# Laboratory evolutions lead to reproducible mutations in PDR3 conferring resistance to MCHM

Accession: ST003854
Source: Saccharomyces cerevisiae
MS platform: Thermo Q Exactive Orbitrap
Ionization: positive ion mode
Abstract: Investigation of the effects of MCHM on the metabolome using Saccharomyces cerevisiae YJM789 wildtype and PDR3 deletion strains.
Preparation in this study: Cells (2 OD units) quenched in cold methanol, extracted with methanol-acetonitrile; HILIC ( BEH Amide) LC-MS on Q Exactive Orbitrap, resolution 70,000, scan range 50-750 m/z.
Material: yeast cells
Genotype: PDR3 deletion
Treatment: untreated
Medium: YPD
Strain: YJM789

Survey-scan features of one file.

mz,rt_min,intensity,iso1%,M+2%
171.993,2.44,2.1e5,-,-
264.181,2.44,2.1e5,-,-
144.587,2.44,1.9e5,-,-
533.254,2.44,1.6e5,-,-
132.555,2.46,2.0e6,-,-
436.691,2.46,1.3e6,-,-
95.084,2.46,1.3e6,-,-
112.041,2.46,1.2e6,-,-
72.081,2.46,8.5e5,-,-
108.589,2.46,8.0e5,-,-
215.655,2.46,7.2e5,-,-
252.133,2.46,7.0e5,-,-
65.074,2.46,6.5e5,-,-
259.140,2.46,4.9e5,-,-
153.068,2.46,4.6e5,-,-
83.072,2.46,4.3e5,-,-
140.068,2.46,4.2e5,-,-
123.079,2.47,1.7e6,-,-
89.507,2.47,1.5e6,-,-
228.663,2.47,1.4e6,18,-
194.140,2.47,1.4e6,-,-
193.132,2.47,1.3e6,-,-
184.619,2.47,7.4e5,-,-
131.574,2.47,7.2e5,-,-
112.022,2.47,7.1e5,-,-
461.717,2.47,6.3e5,-,-
241.658,2.47,6.0e5,-,-
359.265,2.47,5.5e5,-,-
251.666,2.47,5.4e5,-,-
58.066,2.47,4.8e5,-,-
258.661,2.47,4.3e5,-,-
273.168,2.47,4.1e5,-,-
618.779,2.47,3.9e5,-,-
261.650,2.47,3.6e5,-,-
127.039,2.47,2.3e5,-,-
130.098,2.48,2.1e6,-,-
147.594,2.48,2.0e6,-,-
107.600,2.48,2.0e6,-,-
121.603,2.48,1.6e6,-,-
82.053,2.48,1.6e6,-,-
208.647,2.48,1.6e6,-,-
301.669,2.48,1.3e6,28,-
221.642,2.48,1.1e6,-,-
244.658,2.48,1.1e6,-,-
237.650,2.48,9.9e5,-,-
86.097,2.48,9.9e5,-,-
294.181,2.48,9.8e5,-,-
347.168,2.48,8.6e5,-,-
244.166,2.48,8.6e5,-,-
81.521,2.48,8.4e5,-,-
186.124,2.48,7.9e5,-,-
230.661,2.48,7.7e5,-,-
120.081,2.48,7.7e5,-,-
163.098,2.48,7.4e5,-,-
145.577,2.48,7.4e5,-,-
251.653,2.48,5.9e5,-,-
181.108,2.48,5.1e5,-,-
326.182,2.48,5.0e5,-,-
140.082,2.48,5.0e5,-,-
290.146,2.48,3.8e5,-,-
127.123,2.48,3.6e5,-,-
138.581,2.48,3.2e5,-,-
547.400,2.48,3.2e5,-,-
138.066,2.48,2.8e5,-,-
207.640,2.50,1.2e6,-,-
263.174,2.50,1.2e6,-,-
166.121,2.50,1.1e6,-,-
60.056,2.50,9.1e5,-,-
172.121,2.50,8.2e5,-,-
95.061,2.50,6.8e5,-,-
201.639,2.50,5.9e5,-,-
256.002,2.50,5.5e5,-,-
185.608,2.50,4.3e5,-,-
71.069,2.50,3.3e5,-,-
345.250,2.50,3.2e5,-,-
391.284,2.50,3.0e5,-,-
257.653,2.50,2.7e5,-,-
259.171,2.50,2.1e5,-,-
86.076,2.51,1.7e6,-,-
88.562,2.51,1.6e6,-,-
168.077,2.51,1.6e6,-,-
106.087,2.51,1.6e6,-,-
345.225,2.51,1.5e6,-,-
214.051,2.51,1.2e6,-,-
109.076,2.51,1.2e6,-,-
59.049,2.51,1.1e6,-,-
523.343,2.51,1.1e6,-,-
73.064,2.51,8.1e5,-,-
447.198,2.51,8.1e5,-,-
65.560,2.51,7.2e5,-,-
97.069,2.51,6.6e5,-,-
157.108,2.51,6.3e5,-,-
87.080,2.51,5.4e5,-,-
208.635,2.51,4.2e5,-,-
193.630,2.51,4.1e5,-,-
85.077,2.51,2.3e5,-,-
222.614,2.52,2.0e6,-,-
156.150,2.52,1.7e6,-,-
131.104,2.52,1.7e6,-,-
230.621,2.52,1.6e6,26,-
